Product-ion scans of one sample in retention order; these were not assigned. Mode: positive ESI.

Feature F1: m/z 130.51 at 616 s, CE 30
Peak m/z   Int.
=====================
56.966     0.04
60.045     0.04
77.999     0.04
79.000     0.01
79.019     0.03
86.007     0.04
87.005     1.00
88.005     0.18
88.024     0.23
96.010     0.21
97.010     0.25
97.029     0.14
99.014     0.02
106.015    0.03
110.021    0.02
111.021    0.01
113.964    0.11
115.965    0.02

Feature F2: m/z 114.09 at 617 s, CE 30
Peak m/z   Int.
=====================
62.025     0.03
69.071     0.02
71.030     1.00
74.061     0.01
79.055     0.01
80.035     0.47
83.039     0.03
89.040     0.01
91.002     0.04
92.000     0.02
94.046     0.02
96.081     0.03
100.025    0.02
114.092    0.21

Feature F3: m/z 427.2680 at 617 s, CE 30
Peak m/z   Int.
=====================
63.412     0.08
63.533     0.09
150.165    0.08
170.657    0.08
199.694    0.08
286.965    0.09
427.267    1.00

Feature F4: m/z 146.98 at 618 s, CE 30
Peak m/z   Int.
=====================
64.928     0.04
72.082     0.13
97.009     0.05
111.996    0.02
112.113    0.04
122.020    0.06
123.965    0.26
124.016    1.00
129.139    0.02
142.026    0.34
146.981    0.02

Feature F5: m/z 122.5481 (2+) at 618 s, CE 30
Peak m/z   Int.
=====================
56.966     0.36
58.505     0.05
67.511     0.13
70.013     0.06
76.516     0.14
79.019     0.63
79.521     0.03
85.521     0.02
88.024     1.00
88.526     0.04
90.527     0.04
97.029     0.12
99.532     0.06

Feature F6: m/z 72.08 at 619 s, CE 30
Peak m/z   Int.
=====================
53.040     0.02
55.019     0.02
55.055     0.70
56.050     0.03
56.058     0.02
57.058     0.25
72.082     1.00

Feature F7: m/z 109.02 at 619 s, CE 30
Peak m/z   Int.
=====================
72.938     0.02
78.000     0.03
86.007     0.06
87.005     1.00
95.012     0.01
96.010     0.28

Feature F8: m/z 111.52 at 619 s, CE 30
Peak m/z   Int.
=====================
56.966     0.97
77.013     0.51
87.005     0.66
88.005     0.54
88.024     0.49
89.003     0.57
96.010     0.45
97.010     1.00
97.029     0.91
98.008     0.56

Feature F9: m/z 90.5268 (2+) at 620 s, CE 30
Peak m/z   Int.
=====================
51.486     0.64
56.966     1.00
68.086     0.64
71.539     0.61
72.081     0.63
73.085     0.66
78.994     0.69
102.929    0.60
103.916    0.64
108.657    0.67
109.609    0.59
122.956    0.59
153.140    0.70

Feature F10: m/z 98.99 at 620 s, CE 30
Peak m/z   Int.
=====================
56.966     0.05
57.046     1.00
67.078     0.03
83.014     0.04

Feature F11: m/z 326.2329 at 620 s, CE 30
Peak m/z   Int.
=====================
69.071     0.04
81.070     0.06
83.050     0.05
86.097     1.00
93.070     0.09
95.086     0.04
107.086    0.06
128.107    0.05
131.086    0.03
132.102    0.68
133.101    0.13
135.117    0.16
149.133    0.14
153.128    0.04
159.117    0.07
177.128    0.10
195.138    0.03
262.216    0.04

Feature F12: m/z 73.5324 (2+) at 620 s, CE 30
Peak m/z   Int.
=====================
56.050     1.00
56.058     0.28
57.034     0.54
57.071     0.11
58.061     0.05
68.600     0.05

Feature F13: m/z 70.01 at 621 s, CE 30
Peak m/z   Int.
=====================
69.046     1.00
70.029     0.14
70.041     0.40
70.049     0.05
70.066     0.35

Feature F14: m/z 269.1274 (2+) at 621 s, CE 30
Peak m/z   Int.
=====================
54.708     0.19
57.353     0.19
69.071     0.29
86.900     0.21
135.118    0.22
190.052    0.20
248.081    1.00
336.060    0.22

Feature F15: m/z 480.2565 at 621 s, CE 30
Peak m/z   Int.
=====================
168.169    0.03
282.323    0.02
348.216    0.25
349.163    0.04
363.052    0.02
367.173    0.64
368.176    0.03
459.290    0.02
480.257    1.00

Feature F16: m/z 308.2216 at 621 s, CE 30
Peak m/z   Int.
=====================
79.055     0.07
81.071     0.12
86.097     1.00
93.071     0.20
107.086    0.09
132.102    0.76
135.117    0.28
149.133    0.39
159.014    0.05
159.129    0.05
177.127    0.12
238.916    0.05
262.218    0.11
308.220    0.05

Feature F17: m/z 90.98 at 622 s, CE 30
Peak m/z   Int.
=====================
60.205     0.88
67.567     1.00
70.667     0.91
73.402     0.87

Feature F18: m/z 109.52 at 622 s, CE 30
Peak m/z   Int.
=====================
72.938     0.02
77.999     0.04
86.007     0.04
87.005     1.00
90.948     0.01
95.012     0.02
96.010     0.27

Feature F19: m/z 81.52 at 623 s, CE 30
Peak m/z   Int.
=====================
54.035     1.00

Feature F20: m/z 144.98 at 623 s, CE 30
Peak m/z   Int.
=====================
59.061     0.02
60.958     0.02
62.930     0.08
72.082     0.02
79.019     0.01
81.015     0.09
84.961     0.04
90.020     0.13
97.008     0.07
99.025     0.02
99.045     0.02
103.956    0.01
104.009    0.02
121.966    0.51
122.020    1.00
123.023    0.01
144.983    0.04

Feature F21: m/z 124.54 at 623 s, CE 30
Peak m/z   Int.
=====================
56.966     0.05
58.962     0.06
59.962     0.02
60.958     0.39
72.009     0.05
77.018     0.01
79.019     0.03
80.017     0.07
81.015     0.70
83.061     0.03
84.045     0.06
88.024     0.04
89.022     0.12
90.020     1.00
96.045     0.03
99.026     0.11

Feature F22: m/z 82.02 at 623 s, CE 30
Peak m/z   Int.
=====================
59.050     0.85
73.066     1.00
74.097     0.92

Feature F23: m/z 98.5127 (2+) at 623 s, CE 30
Peak m/z   Int.
=====================
56.966     0.11
57.046     1.00
58.029     0.03
63.765     0.01
70.066     0.02
71.050     0.02
71.688     0.01
72.045     0.02
76.877     0.01
92.120     0.01
116.995    0.09
125.575    0.02
172.272    0.01
173.966    0.01

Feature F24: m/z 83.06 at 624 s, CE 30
Peak m/z   Int.
=====================
51.215     0.40
68.208     0.40
75.739     0.47
83.061     1.00

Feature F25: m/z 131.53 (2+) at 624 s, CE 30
Peak m/z   Int.
=====================
56.966     0.17
60.045     0.10
76.516     0.50
85.521     0.44
87.005     1.00
87.506     0.10
88.005     0.51
88.024     0.72
89.003     0.16
96.010     0.21
97.010     0.85
97.029     0.44
98.008     0.26
98.513     0.17
99.513     0.31
106.015    0.10
108.518    0.11
113.964    0.13

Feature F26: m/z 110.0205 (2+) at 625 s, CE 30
Peak m/z   Int.
=====================
56.966     0.03
72.938     0.03
76.516     0.06
77.999     0.03
85.521     0.06
86.007     0.03
86.506     0.03
87.005     1.00
87.506     0.07
88.006     0.01
88.024     0.03
96.010     0.29
97.010     0.03
98.513     0.08
113.964    0.25
131.975    0.18

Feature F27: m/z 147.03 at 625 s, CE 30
Peak m/z   Int.
=====================
64.928     0.05
72.082     0.11
84.045     0.02
97.008     0.05
112.113    0.03
122.020    0.06
123.965    0.28
124.015    1.00
129.139    0.01
142.026    0.37
147.031    0.08

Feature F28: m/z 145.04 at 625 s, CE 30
Peak m/z   Int.
=====================
59.061     0.02
60.958     0.02
62.930     0.09
72.082     0.07
81.015     0.10
84.960     0.03
89.022     0.02
90.020     0.11
97.008     0.07
99.026     0.02
103.956    0.01
104.009    0.02
121.967    0.53
122.020    1.00
123.024    0.02

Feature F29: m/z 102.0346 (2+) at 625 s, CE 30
Peak m/z   Int.
=====================
56.966     0.58
57.209     0.01
57.375     0.01
58.506     0.06
59.061     0.32
60.045     1.00
61.041     0.08
61.049     0.03
67.511     0.20
70.013     0.03
73.105     0.02
76.516     0.27
79.019     0.21
85.521     0.03
88.024     0.38
97.029     0.05
121.493    0.02
137.122    0.02

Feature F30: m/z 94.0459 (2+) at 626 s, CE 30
Peak m/z   Int.
=====================
50.517     0.03
59.522     0.10
60.023     0.01
62.025     0.03
68.527     0.13
69.028     0.02
71.030     1.00
71.530     0.15
72.029     0.10
80.035     0.69
80.536     0.11
81.034     0.07
82.538     0.13
83.039     0.02
89.041     0.03
91.543     0.04
100.025    0.03
118.036    0.03

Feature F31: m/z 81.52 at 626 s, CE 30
Peak m/z   Int.
=====================
51.828     1.00

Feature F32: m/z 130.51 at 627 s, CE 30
Peak m/z   Int.
=====================
56.966     0.05
60.045     0.04
77.999     0.05
79.019     0.03
86.007     0.03
87.005     1.00
88.005     0.17
88.024     0.22
96.010     0.21
97.010     0.28
97.029     0.14
99.014     0.02
106.015    0.03
110.020    0.01
111.021    0.01
113.964    0.11
115.965    0.02
116.973    0.02

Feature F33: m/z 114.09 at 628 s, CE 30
Peak m/z   Int.
=====================
62.025     0.04
69.071     0.02
71.030     1.00
74.061     0.01
79.055     0.01
80.035     0.43
83.039     0.03
89.040     0.02
91.002     0.03
92.000     0.02
94.046     0.02
96.082     0.03
100.025    0.02
114.092    0.21

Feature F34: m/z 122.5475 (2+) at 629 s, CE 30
Peak m/z   Int.
=====================
56.966     0.36
58.505     0.04
67.511     0.15
70.013     0.05
76.516     0.13
79.019     0.61
79.520     0.03
85.521     0.02
88.024     1.00
88.526     0.05
90.526     0.04
97.029     0.12
99.532     0.05

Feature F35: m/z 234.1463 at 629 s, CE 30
Peak m/z   Int.
=====================
170.958    0.42
188.925    0.23
211.941    1.00
234.147    0.84

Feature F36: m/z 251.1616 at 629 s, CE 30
Peak m/z   Int.
=====================
72.995     0.08
80.949     0.32
92.101     0.09
251.162    1.00

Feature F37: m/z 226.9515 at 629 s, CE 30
Peak m/z   Int.
=====================
84.960     0.43
90.977     1.00
102.971    0.15
117.980    0.21
119.976    0.03
120.982    0.05
134.013    0.06
143.997    0.13
146.962    0.06
159.824    0.03
161.970    0.06
162.007    0.34
163.003    0.11
163.112    0.04
163.941    0.10
163.966    0.04
180.018    0.12
181.951    0.28

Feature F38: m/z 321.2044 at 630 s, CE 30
Peak m/z   Int.
=====================
52.070     0.09
131.997    0.10
150.196    0.09
321.204    1.00

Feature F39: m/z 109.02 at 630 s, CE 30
Peak m/z   Int.
=====================
72.938     0.02
77.999     0.03
86.007     0.06
87.005     1.00
90.949     0.01
95.012     0.02
96.010     0.24

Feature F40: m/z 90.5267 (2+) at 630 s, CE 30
Peak m/z   Int.
=====================
51.176     0.89
60.290     0.79
81.674     0.80
83.062     0.85
111.606    0.86
140.010    0.86
168.515    0.82
171.552    1.00

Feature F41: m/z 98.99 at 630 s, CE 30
Peak m/z   Int.
=====================
56.974     0.04
57.046     1.00
83.087     0.04

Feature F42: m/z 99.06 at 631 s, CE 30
Peak m/z   Int.
=====================
56.050     0.03
56.966     0.04
57.046     1.00
58.030     0.03

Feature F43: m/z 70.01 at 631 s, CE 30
Peak m/z   Int.
=====================
55.473     1.00
55.799     0.92
62.872     0.99

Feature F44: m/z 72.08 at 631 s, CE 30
Peak m/z   Int.
=====================
53.039     0.01
55.019     0.01
55.055     0.67
56.050     0.02
56.058     0.01
57.058     0.23
72.082     1.00

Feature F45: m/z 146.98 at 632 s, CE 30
Peak m/z   Int.
=====================
64.928     0.05
72.082     0.09
84.045     0.01
92.019     0.02
97.008     0.04
112.113    0.02
122.019    0.05
123.965    0.29
124.015    1.00
125.019    0.02
142.025    0.31

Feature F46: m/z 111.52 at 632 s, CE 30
Peak m/z   Int.
=====================
56.966     0.57
60.045     0.33
87.005     0.45
88.005     0.66
88.024     0.41
97.010     1.00
97.029     0.62

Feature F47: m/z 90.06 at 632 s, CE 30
Peak m/z   Int.
=====================
56.966     0.92
72.082     1.00
87.659     0.42

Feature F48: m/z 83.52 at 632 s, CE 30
Peak m/z   Int.
=====================
57.720     0.90
75.015     1.00

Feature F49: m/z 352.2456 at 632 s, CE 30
Peak m/z   Int.
=====================
60.956     0.07
162.055    0.10
180.099    0.62
260.200    0.08
299.831    0.08
352.246    1.00

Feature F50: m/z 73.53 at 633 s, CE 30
Peak m/z   Int.
=====================
56.050     1.00
56.058     0.20
56.539     0.04
57.034     0.41
57.071     0.10
59.357     0.04
61.726     0.04
67.384     0.04

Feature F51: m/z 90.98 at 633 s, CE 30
Peak m/z   Int.
=====================
55.565     0.75
56.966     1.00
59.041     0.79
66.978     0.83
87.579     0.82

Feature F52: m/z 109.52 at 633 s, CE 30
Peak m/z   Int.
=====================
72.938     0.02
77.999     0.04
86.007     0.04
87.005     1.00
90.948     0.01
95.012     0.01
96.010     0.25

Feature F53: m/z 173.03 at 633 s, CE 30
Peak m/z   Int.
=====================
67.055     0.01
89.941     0.01
97.008     0.01
99.004     0.06
107.951    0.04
109.102    0.02
122.020    0.42
125.961    0.12
130.062    0.01
130.966    0.07
132.004    0.08
145.036    0.01
148.977    0.36
149.941    0.02
149.979    0.02
150.015    1.00
151.017    0.01
173.030    0.06

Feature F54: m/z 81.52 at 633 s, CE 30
Peak m/z   Int.
=====================
64.792     0.97
67.846     1.00
78.904     1.00

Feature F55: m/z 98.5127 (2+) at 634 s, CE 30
Peak m/z   Int.
=====================
56.050     0.02
56.966     0.09
57.046     1.00
58.030     0.02
70.066     0.01
71.050     0.02
81.071     0.01
81.159     0.01
116.995    0.08
141.909    0.01
146.794    0.01

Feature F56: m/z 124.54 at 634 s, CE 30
Peak m/z   Int.
=====================
56.966     0.06
58.962     0.07
59.962     0.02
60.959     0.43
72.010     0.07
79.019     0.05
80.017     0.10
81.015     0.77
83.062     0.04
84.045     0.05
88.024     0.06
89.022     0.11
89.027     0.01
90.021     1.00
96.021     0.01
96.045     0.03
99.026     0.12
107.061    0.01

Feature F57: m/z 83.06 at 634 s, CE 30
Peak m/z   Int.
=====================
52.820     0.24
55.812     0.26
63.736     0.24
83.061     1.00

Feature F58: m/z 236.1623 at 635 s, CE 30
Peak m/z   Int.
=====================
108.877    0.16
109.042    0.14
131.951    0.15
141.187    0.13
166.113    0.12
172.952    0.19
172.978    1.00
190.964    0.20
190.988    0.32
214.274    0.16
236.161    0.33

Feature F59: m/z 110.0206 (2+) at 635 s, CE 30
Peak m/z   Int.
=====================
66.492     0.01
72.938     0.03
76.516     0.06
78.000     0.03
85.521     0.07
86.007     0.01
86.507     0.04
87.005     1.00
87.507     0.05
88.005     0.03
88.024     0.02
96.010     0.31
97.010     0.05
98.513     0.07
113.965    0.24
131.975    0.16

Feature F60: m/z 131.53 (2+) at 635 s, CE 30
Peak m/z   Int.
=====================
56.966     0.14
60.045     0.11
76.516     0.49
85.521     0.38
87.005     1.00
87.506     0.12
88.005     0.45
88.024     0.70
89.003     0.12
96.010     0.23
97.010     0.75
97.029     0.44
98.008     0.23
98.513     0.18
99.513     0.31
100.511    0.11
108.518    0.10
113.965    0.12

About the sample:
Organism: Zea mays
MS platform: Thermo Q Exactive Orbitrap
Sample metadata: time: 16 days after pollination; material: Maize kernel; method: positive mode; treatment: control temperature (normal day / normal night); chromatography: Reversed phase; ACE Excel 2 C18-PFP (100 x 2.1mm, 2um)
Data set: 2014 Biotron Experiment Metabolites
